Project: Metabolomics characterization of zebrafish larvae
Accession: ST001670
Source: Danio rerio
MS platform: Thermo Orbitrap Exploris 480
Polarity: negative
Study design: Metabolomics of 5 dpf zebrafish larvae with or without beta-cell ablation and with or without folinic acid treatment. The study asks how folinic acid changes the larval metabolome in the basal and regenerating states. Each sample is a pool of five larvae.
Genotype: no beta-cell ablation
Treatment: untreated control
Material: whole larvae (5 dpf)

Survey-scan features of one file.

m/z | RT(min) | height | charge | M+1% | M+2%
103.004 | 6.73 | 1.0e5 | - | - | -
248.060 | 6.73 | 9.4e4 | - | - | -
203.094 | 6.73 | 8.7e4 | - | - | -
714.192 | 6.73 | 8.6e4 | - | - | -
236.953 | 6.73 | 7.5e4 | - | - | -
338.037 | 6.73 | 7.3e4 | - | - | -
74.025 | 6.73 | 7.2e4 | - | - | -
359.097 | 6.73 | 6.4e4 | - | - | -
94.981 | 6.73 | 5.9e4 | - | - | -
169.081 | 6.74 | 1.8e5 | - | - | -
163.025 | 6.74 | 1.5e5 | - | - | -
178.053 | 6.74 | 1.3e5 | - | - | -
246.075 | 6.74 | 1.2e5 | - | - | -
192.067 | 6.74 | 1.1e5 | - | - | -
314.019 | 6.74 | 9.5e4 | - | - | -
215.067 | 6.74 | 6.2e4 | - | - | -
191.020 | 6.75 | 3.3e5 | - | - | -
301.098 | 6.75 | 2.7e5 | - | - | -
517.205 | 6.75 | 1.6e5 | 1 | 32 | -
171.066 | 6.75 | 1.4e5 | - | - | -
202.044 | 6.75 | 8.6e4 | - | - | -
227.961 | 6.75 | 7.0e4 | - | - | -
128.035 | 6.76 | 5.9e5 | 1 | 6 | -
116.929 | 6.77 | 4.4e5 | - | - | -
147.030 | 6.77 | 3.6e5 | - | - | -
242.078 | 6.77 | 2.2e5 | - | - | -
242.034 | 6.77 | 1.1e5 | - | - | -
317.092 | 6.77 | 1.0e5 | - | - | -
254.100 | 6.77 | 8.0e4 | - | - | -
247.094 | 6.77 | 7.7e4 | - | - | -
196.994 | 6.77 | 6.9e4 | - | - | -
226.075 | 6.78 | 4.8e5 | - | - | -
269.055 | 6.78 | 2.9e5 | - | - | -
227.140 | 6.78 | 2.4e5 | - | - | -
194.906 | 6.78 | 2.4e5 | - | - | -
105.019 | 6.78 | 1.6e5 | - | - | -
233.078 | 6.78 | 1.5e5 | - | - | -
172.958 | 6.78 | 1.5e5 | - | - | -
137.105 | 6.78 | 1.4e5 | - | - | -
317.148 | 6.78 | 1.4e5 | - | - | -
268.122 | 6.78 | 1.3e5 | - | - | -
208.935 | 6.78 | 1.1e5 | - | - | -
328.188 | 6.78 | 8.4e4 | - | - | -
271.052 | 6.78 | 8.2e4 | - | - | -
404.107 | 6.78 | 7.8e4 | - | - | -
241.012 | 6.78 | 7.0e4 | - | - | -
214.049 | 6.78 | 5.9e4 | - | - | -
198.075 | 6.79 | 2.7e5 | - | - | -
346.066 | 6.79 | 2.5e5 | - | - | -
212.090 | 6.79 | 2.1e5 | 1 | 12 | -
283.164 | 6.79 | 1.9e5 | - | - | -
158.082 | 6.79 | 1.6e5 | - | - | -
297.090 | 6.79 | 1.4e5 | - | - | -
149.028 | 6.79 | 9.8e4 | - | - | -
324.059 | 6.79 | 9.4e4 | - | - | -
224.023 | 6.79 | 8.7e4 | - | - | -
152.986 | 6.80 | 4.1e5 | - | - | -
105.038 | 6.80 | 2.4e5 | - | - | -
195.075 | 6.80 | 9.5e4 | - | - | -
196.090 | 6.80 | 6.9e4 | - | - | -
203.067 | 6.80 | 5.9e4 | - | - | -
103.015 | 6.82 | 1.6e5 | - | - | -
188.972 | 6.82 | 8.2e4 | - | - | -
313.043 | 6.83 | 5.1e5 | 1 | 15 | -
282.941 | 6.83 | 2.0e5 | - | - | -
254.090 | 6.83 | 1.8e5 | - | - | -
318.060 | 6.83 | 1.6e5 | - | - | -
187.072 | 6.83 | 1.3e5 | - | - | -
359.048 | 6.83 | 1.3e5 | - | - | -
320.098 | 6.83 | 1.1e5 | - | - | -
194.013 | 6.83 | 1.1e5 | - | - | -
255.084 | 6.83 | 8.7e4 | - | - | -
357.031 | 6.84 | 6.2e5 | 1 | 9 | -
266.946 | 6.84 | 2.2e5 | 1 | 14 | -
122.000 | 6.84 | 1.3e5 | - | - | -
187.010 | 6.84 | 1.3e5 | - | - | -
364.092 | 6.84 | 1.0e5 | - | - | -
124.015 | 6.84 | 8.5e4 | - | - | -
333.034 | 6.84 | 8.3e4 | - | - | -
262.998 | 6.84 | 8.0e4 | - | - | -
376.122 | 6.84 | 6.7e4 | - | - | -
355.016 | 6.84 | 6.3e4 | - | - | -
369.032 | 6.84 | 6.1e4 | - | - | -
426.109 | 6.85 | 3.3e5 | 1 | 15 | -
334.042 | 6.85 | 1.7e5 | - | - | -
381.124 | 6.85 | 1.3e5 | - | - | -
235.009 | 6.86 | 8.8e4 | - | - | -
168.018 | 6.87 | 5.3e5 | 1 | 6 | -
373.005 | 6.87 | 1.0e5 | - | - | -
124.015 | 6.87 | 9.2e4 | - | - | -
353.056 | 6.87 | 7.2e4 | - | - | -
424.122 | 6.88 | 9.1e4 | - | - | -
450.113 | 6.88 | 8.9e4 | - | - | -
249.024 | 6.88 | 8.2e4 | - | - | -
455.129 | 6.88 | 7.7e4 | - | - | -
76.040 | 6.90 | 4.0e5 | - | - | -
167.013 | 6.90 | 1.8e5 | - | - | -
286.098 | 6.90 | 9.2e4 | - | - | -
425.059 | 6.90 | 6.8e4 | - | - | -
93.009 | 6.91 | 4.0e5 | - | - | -
187.109 | 6.91 | 1.4e5 | - | - | -
521.747 | 6.91 | 1.1e5 | - | - | -
220.958 | 6.91 | 1.0e5 | - | - | -
311.043 | 6.91 | 9.4e4 | - | - | -
179.029 | 6.91 | 8.5e4 | - | - | -
313.060 | 6.91 | 8.2e4 | - | - | -
295.049 | 6.91 | 7.3e4 | - | - | -
111.020 | 6.91 | 6.5e4 | - | - | -
210.088 | 6.92 | 3.0e5 | - | - | -
127.001 | 6.92 | 2.3e5 | - | - | -
369.069 | 6.92 | 2.1e5 | - | - | -
289.061 | 6.92 | 1.6e5 | - | - | -
103.022 | 6.92 | 1.6e5 | - | - | -
123.037 | 6.92 | 1.4e5 | - | - | -
473.262 | 6.92 | 8.3e4 | - | - | -
496.228 | 6.93 | 1.1e5 | - | - | -
340.095 | 6.93 | 8.5e4 | - | - | -
333.117 | 6.94 | 2.9e5 | - | - | -
429.236 | 6.94 | 2.8e5 | - | - | -
386.083 | 6.94 | 1.8e5 | - | - | -
175.063 | 6.94 | 8.9e4 | - | - | -
522.248 | 6.94 | 6.3e4 | - | - | -
349.149 | 6.94 | 5.9e4 | - | - | -
375.117 | 6.95 | 9.7e4 | - | - | -
388.100 | 6.95 | 8.2e4 | - | - | -
259.069 | 6.95 | 7.9e4 | - | - | -
295.998 | 6.96 | 6.0e5 | 1 | 10 | -
110.072 | 6.96 | 3.4e5 | - | - | -
145.051 | 6.96 | 3.0e5 | - | - | -
420.102 | 6.96 | 2.5e5 | - | - | -
318.113 | 6.96 | 2.0e5 | - | - | -
242.078 | 6.96 | 1.5e5 | - | - | -
431.108 | 6.96 | 1.1e5 | - | - | -
81.046 | 6.96 | 6.4e4 | - | - | -
415.135 | 6.97 | 6.0e5 | 1 | 19 | -
449.154 | 6.97 | 4.7e5 | 1 | 27 | -
332.110 | 6.97 | 2.6e5 | - | - | -
278.076 | 6.97 | 2.3e5 | - | - | -
208.048 | 6.97 | 2.1e5 | - | - | -
264.060 | 6.97 | 1.8e5 | - | - | -
253.111 | 6.97 | 1.1e5 | - | - | -
208.077 | 6.97 | 1.1e5 | - | - | -
187.061 | 6.97 | 6.1e4 | - | - | -
433.159 | 6.97 | 5.9e4 | - | - | -
162.042 | 6.99 | 2.9e5 | - | - | -
376.122 | 6.99 | 1.2e5 | - | - | -
195.066 | 6.99 | 9.5e4 | - | - | -
222.077 | 6.99 | 6.7e4 | - | - | -
236.079 | 7.00 | 5.5e5 | - | - | -
184.010 | 7.00 | 4.1e5 | - | - | -
115.004 | 7.00 | 4.0e5 | - | - | -
176.058 | 7.00 | 2.4e5 | - | - | -
201.125 | 7.00 | 1.8e5 | - | - | -
251.063 | 7.00 | 1.4e5 | - | - | -
119.017 | 7.00 | 1.2e5 | - | - | -
178.062 | 7.00 | 1.0e5 | - | - | -
100.040 | 7.00 | 9.9e4 | - | - | -
338.085 | 7.00 | 8.0e4 | - | - | -
217.066 | 7.00 | 7.4e4 | - | - | -
99.009 | 7.01 | 4.4e5 | - | - | -
206.032 | 7.01 | 3.3e5 | - | - | -
154.058 | 7.01 | 2.1e5 | - | - | -
290.020 | 7.01 | 1.4e5 | - | - | -
180.059 | 7.01 | 1.4e5 | - | - | -
139.043 | 7.01 | 1.2e5 | - | - | -
265.965 | 7.01 | 9.4e4 | - | - | -
643.089 | 7.01 | 9.2e4 | - | - | -
376.136 | 7.01 | 7.7e4 | - | - | -
141.017 | 7.02 | 3.4e5 | - | - | -
120.032 | 7.02 | 2.6e5 | - | - | -
134.047 | 7.02 | 8.7e4 | - | - | -
151.061 | 7.02 | 8.3e4 | - | - | -
572.272 | 7.02 | 8.0e4 | - | - | -
88.004 | 7.03 | 4.2e5 | - | - | -
265.123 | 7.03 | 2.1e5 | - | - | -
422.118 | 7.03 | 1.5e5 | - | - | -
213.071 | 7.03 | 6.5e4 | - | - | -
128.035 | 7.03 | 6.0e4 | - | - | -
162.077 | 7.04 | 6.6e5 | - | - | -
159.077 | 7.04 | 4.7e5 | - | - | -
217.003 | 7.04 | 3.8e5 | - | - | -
414.109 | 7.04 | 2.2e5 | - | - | -
202.988 | 7.04 | 1.9e5 | - | - | -
166.995 | 7.04 | 1.6e5 | - | - | -
347.079 | 7.04 | 1.3e5 | - | - | -
271.044 | 7.04 | 1.0e5 | - | - | -
344.040 | 7.04 | 9.5e4 | - | - | -
339.093 | 7.05 | 2.2e5 | - | - | -
407.119 | 7.05 | 1.8e5 | - | - | -
285.059 | 7.05 | 1.5e5 | - | - | -
371.084 | 7.05 | 1.3e5 | - | - | -
182.085 | 7.05 | 1.3e5 | - | - | -
327.156 | 7.05 | 1.3e5 | - | - | -
117.046 | 7.05 | 1.1e5 | - | - | -
235.046 | 7.05 | 1.1e5 | - | - | -
178.051 | 7.06 | 1.8e5 | - | - | -
111.020 | 7.06 | 9.5e4 | - | - | -
147.019 | 7.06 | 9.3e4 | - | - | -
171.103 | 7.06 | 8.8e4 | - | - | -
202.982 | 7.06 | 8.4e4 | - | - | -
